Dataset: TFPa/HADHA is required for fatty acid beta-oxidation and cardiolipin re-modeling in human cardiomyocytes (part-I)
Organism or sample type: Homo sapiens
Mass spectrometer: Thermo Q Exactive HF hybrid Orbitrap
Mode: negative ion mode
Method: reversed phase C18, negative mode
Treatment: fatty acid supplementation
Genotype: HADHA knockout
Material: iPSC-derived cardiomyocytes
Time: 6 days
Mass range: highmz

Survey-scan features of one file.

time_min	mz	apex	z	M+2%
8.85	1573.9097	4.5e4	-	-
8.85	1722.9621	3.7e4	-	-
8.85	1647.9507	3.0e4	-	-
8.85	1528.9256	2.5e4	-	-
8.86	1575.9851	1.3e5	1	96
8.86	1562.9850	1.0e5	-	-
8.86	1641.9559	9.0e4	-	-
8.86	1477.7891	7.0e4	1	-
8.86	1657.9853	6.9e4	-	-
8.86	1478.2312	6.8e4	1	-
8.86	1484.9821	5.8e4	-	-
8.86	1659.9854	5.7e4	1	57
8.86	1539.9853	5.5e4	1	-
8.86	1679.9660	4.8e4	-	-
8.86	1517.9621	4.7e4	-	-
8.86	1597.9670	4.7e4	1	-
8.86	1419.9879	4.4e4	1	-
8.86	1297.8909	3.1e4	-	-
8.86	1567.9834	1.2e5	-	-
8.86	1635.9463	5.7e4	-	-
8.86	1447.0133	3.6e4	-	-
8.86	1669.9532	3.3e4	-	-
8.86	1224.9159	2.5e4	-	-
8.87	1595.9604	2.3e4	-	-
8.87	1698.9300	2.3e4	-	-
8.87	1720.9865	2.3e4	-	-
8.87	1519.9591	2.0e4	-	-
8.87	1721.9568	3.0e4	-	-
8.87	1388.9664	2.7e4	1	-
8.88	1521.9746	1.2e5	1	-
8.88	1568.9866	1.1e5	1	-
8.88	1640.9598	9.0e4	-	-
8.88	1664.0073	8.9e4	1	48
8.88	1649.9833	6.3e4	1	58
8.88	1644.9425	4.4e4	1	-
8.88	1666.9820	4.2e4	1	58
8.88	1723.9508	2.9e4	-	-
8.88	1627.0221	2.9e4	-	-
8.88	1685.9759	2.8e4	-	-
8.88	1480.2392	2.8e4	-	-
8.88	1731.9885	2.6e4	-	-
8.88	1671.9476	2.5e4	1	-
8.88	1446.0113	2.3e4	-	-
8.88	1599.9171	2.2e4	-	-
8.88	1588.9831	1.9e4	-	-
8.88	1563.9913	7.8e4	1	45
8.88	1680.9739	3.1e4	-	-
8.88	1682.9585	2.7e4	1	-
8.88	1278.9787	2.3e4	-	-
8.88	1407.9730	2.1e4	-	-
8.88	1695.9421	2.1e4	1	-
8.88	1596.9475	1.8e4	-	-
8.88	1434.9887	1.0e5	1	43
8.88	1603.9788	5.3e4	1	-
8.88	1415.9871	4.0e4	-	-
8.88	1279.9873	3.4e4	-	-
8.88	1606.9741	2.7e4	-	-
8.88	1620.9492	2.3e4	1	-
8.88	1612.9913	2.2e4	-	-
8.88	1747.0040	1.8e4	-	-
8.89	1642.9382	5.8e4	1	-
8.89	1485.9962	2.2e4	-	-
8.89	1686.9852	2.1e4	-	-
8.89	1779.9531	2.1e4	-	-
8.89	1658.9907	5.9e4	-	-
8.89	1601.9234	2.9e4	-	-
8.89	1387.9638	2.5e4	-	-
8.89	1414.9848	8.8e4	-	-
8.89	1605.9807	3.4e4	-	-
8.89	1662.9485	3.0e4	-	-
8.89	1626.0017	2.4e4	-	-
8.89	1724.9458	2.1e4	1	67
8.89	1743.9524	1.8e4	-	-
8.90	1701.9053	1.7e4	-	-
8.91	1433.9865	1.1e5	-	-
8.91	1413.9802	9.9e4	-	-
8.91	1611.9914	3.0e4	-	-
8.91	1681.9591	2.4e4	-	-
8.91	1457.9900	2.2e4	-	-
8.91	1723.9664	2.1e4	-	-
8.91	1670.9560	1.7e4	-	-
8.93	1482.9927	4.2e4	-	-
8.93	1610.9951	3.3e4	-	-
8.93	1547.9908	1.9e4	-	-
8.94	1486.0213	2.8e4	1	-
8.94	1462.9873	7.7e4	-	-
8.94	1608.0168	4.3e4	-	-
8.96	1619.4022	3.0e4	1	-
8.96	1607.3732	1.9e4	-	-
8.96	1636.3934	5.6e4	-	-
8.96	1638.3914	3.5e4	1	42
8.96	1634.3929	3.2e4	-	-
8.96	1324.9370	2.5e4	-	-
8.97	1608.3757	2.8e4	1	-
8.97	1635.3941	5.1e4	-	-
8.97	1637.3927	5.0e4	-	-
8.97	1323.9357	3.6e4	-	-
8.97	1621.4042	2.1e4	-	-
8.98	1468.0206	8.5e4	-	-
8.98	1488.9983	6.2e4	1	-
